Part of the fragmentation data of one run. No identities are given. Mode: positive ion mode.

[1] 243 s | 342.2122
[
93.8882, 31
93.8980, 57
93.9119, 41
93.9188, 34
93.9717, 37
93.9983, 36
131.1368, 31
131.1628, 43
134.0265, 111
176.0373, 321
190.9692, 43
190.9848, 48
190.9986, 50
191.0146, 38
195.8769, 32
195.9235, 32
279.1431, 51
297.1540, 999
]

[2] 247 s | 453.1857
[
120.0965, 40
131.1284, 45
131.1464, 39
195.8680, 52
195.9035, 49
195.9437, 55
196.0095, 48
196.0652, 54
196.0853, 47
200.1774, 81
270.2146, 55
277.0690, 122
277.1544, 999
323.9857, 36
341.0326, 66
341.0730, 149
342.9795, 54
352.9372, 65
]

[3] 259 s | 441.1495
[
120.1055, 50
131.0898, 42
131.1093, 52
131.1402, 44
131.1501, 48
172.9516, 45
195.8043, 42
195.8858, 46
195.9580, 45
196.0023, 42
196.0335, 48
200.1760, 65
270.2318, 44
340.9278, 51
341.0190, 95
341.0545, 111
342.9915, 57
423.1391, 999
]

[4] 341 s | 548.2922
[
172.9332, 70
195.7978, 96
195.8765, 80
195.9188, 143
195.9959, 91
200.1782, 137
235.1178, 91
270.2077, 101
323.1698, 120
341.0522, 346
342.9859, 103
352.9311, 103
367.1956, 94
409.3099, 77
466.8419, 160
474.9039, 93
485.2584, 428
531.2642, 999
]

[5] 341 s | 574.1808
[
172.9378, 110
195.7759, 131
195.8239, 130
195.8560, 153
195.9195, 152
195.9560, 216
200.1777, 176
266.1066, 725
270.2176, 131
341.0415, 523
342.9896, 147
352.9394, 158
398.1461, 152
409.3306, 168
442.1389, 999
466.8458, 327
474.9021, 130
571.6990, 250
]

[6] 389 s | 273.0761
[
93.8579, 41
93.8769, 52
93.8831, 58
93.9016, 45
93.9120, 36
93.9359, 35
131.0771, 35
147.0438, 102
147.1165, 41
153.0177, 191
159.1158, 44
161.1311, 46
195.8439, 52
196.0467, 36
200.1772, 61
255.1572, 46
255.2103, 999
270.1815, 43
]

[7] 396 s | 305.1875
[
93.8571, 49
93.8647, 41
93.8788, 62
93.9095, 40
93.9676, 39
120.0884, 49
124.0758, 40
131.1145, 39
166.0860, 401
168.1013, 74
180.1015, 999
195.8997, 51
200.1789, 41
245.1643, 131
269.1906, 109
270.1961, 63
287.1595, 81
287.2007, 111
]

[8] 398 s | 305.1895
[
93.8669, 53
93.8822, 43
93.9116, 50
93.9457, 41
93.9721, 45
131.1641, 43
166.0859, 371
168.1023, 68
180.1016, 999
195.8619, 43
195.9771, 42
200.1770, 66
203.0338, 82
245.1651, 120
269.1891, 43
287.0910, 115
287.1393, 487
287.2010, 83
]

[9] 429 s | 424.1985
[
131.1151, 104
131.1367, 93
195.8380, 105
195.8533, 117
195.9195, 101
195.9322, 128
195.9742, 107
196.0247, 107
196.0511, 115
200.1748, 145
231.1410, 999
248.1676, 812
323.8711, 94
341.0873, 426
342.9818, 96
348.9366, 93
396.2014, 105
407.1725, 102
]

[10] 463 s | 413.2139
[
131.1011, 57
181.0861, 70
195.8417, 69
195.9214, 70
196.1199, 62
200.1742, 71
237.1485, 999
237.1847, 798
270.2394, 71
319.2418, 87
320.2454, 202
337.2532, 233
338.2560, 593
341.0807, 204
342.9842, 69
353.1592, 72
377.1959, 84
395.2019, 216
]

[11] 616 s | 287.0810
[
93.8978, 172
93.9039, 213
93.9305, 190
93.9503, 138
93.9610, 125
93.9781, 121
93.9979, 115
94.8789, 105
131.1444, 115
177.0673, 999
195.8824, 110
195.9420, 150
195.9740, 138
196.0082, 114
196.0647, 130
196.1485, 145
200.1748, 197
270.1819, 190
]

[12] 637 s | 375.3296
[
93.8839, 135
93.8922, 128
93.9039, 140
93.9349, 123
93.9446, 117
93.9941, 131
120.0838, 135
195.8715, 130
195.9536, 148
196.0696, 120
200.1751, 130
211.2057, 228
270.1886, 121
313.2368, 999
341.1171, 132
341.1550, 347
342.9879, 122
352.8990, 133
]

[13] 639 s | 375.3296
[
93.8994, 202
93.9067, 123
93.9197, 109
93.9436, 124
93.9532, 122
93.9981, 137
131.1496, 109
131.1691, 125
195.8962, 135
195.9703, 154
196.0718, 117
196.0938, 132
200.1732, 170
211.2061, 242
270.1875, 131
313.2366, 999
341.1364, 348
342.9675, 130
]

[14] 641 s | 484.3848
[
120.0790, 104
131.1592, 109
195.9094, 107
195.9262, 103
195.9440, 97
196.0015, 122
196.0644, 154
196.1411, 114
200.1728, 167
270.1837, 138
323.9976, 116
341.1118, 427
342.9621, 157
352.8950, 114
409.2737, 98
466.8105, 221
467.3569, 999
474.9089, 135
]

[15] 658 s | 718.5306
[
195.9019, 77
195.9199, 103
195.9625, 75
195.9944, 87
196.0873, 68
196.1184, 89
200.1721, 121
287.2588, 73
341.1279, 311
341.1737, 65
342.9661, 114
353.1622, 175
466.8166, 170
474.9051, 95
480.6919, 252
672.2110, 235
692.1958, 180
701.5043, 999
]

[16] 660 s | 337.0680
[
93.9173, 128
93.9214, 160
93.9347, 153
93.9703, 140
93.9876, 131
94.0141, 117
131.1670, 125
196.0113, 108
196.0375, 111
196.0566, 117
196.1044, 124
200.1711, 156
270.1891, 136
304.0867, 116
305.0944, 182
308.0652, 539
309.0707, 518
337.0675, 999
]

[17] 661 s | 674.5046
[
195.9509, 76
195.9701, 87
196.0227, 87
196.0485, 84
196.0861, 91
196.1631, 85
200.1710, 126
270.1895, 89
287.2562, 124
341.1357, 393
342.9550, 137
348.9017, 71
352.8866, 112
466.7977, 168
474.8997, 78
571.6259, 174
657.4780, 999
672.1898, 256
]

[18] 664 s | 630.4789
[
195.9002, 108
195.9297, 74
195.9807, 125
196.0047, 88
196.0476, 78
196.0706, 85
196.1510, 93
200.1700, 113
270.1822, 115
341.1556, 345
342.9621, 116
352.8857, 101
409.2633, 80
459.2747, 73
466.8047, 190
474.9260, 96
571.6181, 214
613.4521, 999
]

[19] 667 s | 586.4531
[
195.8721, 139
195.9193, 128
195.9496, 132
195.9838, 85
196.0366, 95
200.1714, 184
270.1899, 175
341.1633, 412
342.9538, 108
352.9009, 128
409.2835, 105
415.2505, 96
466.7928, 214
466.9503, 85
474.9307, 131
480.3345, 94
569.4243, 999
571.6404, 283
]

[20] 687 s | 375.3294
[
93.8827, 183
93.8888, 151
93.9019, 230
93.9383, 162
93.9553, 150
93.9900, 124
131.1217, 180
142.9952, 124
195.8678, 127
195.9486, 164
195.9708, 139
196.0638, 141
196.1412, 131
200.1689, 170
211.2054, 202
313.2366, 999
323.8937, 135
341.1694, 369
]

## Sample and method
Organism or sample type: Homo sapiens
Acquired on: LTQ Orbitrap
This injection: material: urine; treatment: blueberry (Vaccinium corymbosum) supplement; time: 0 min; method: positive ionization, DDA, LTQ Orbitrap
Dataset: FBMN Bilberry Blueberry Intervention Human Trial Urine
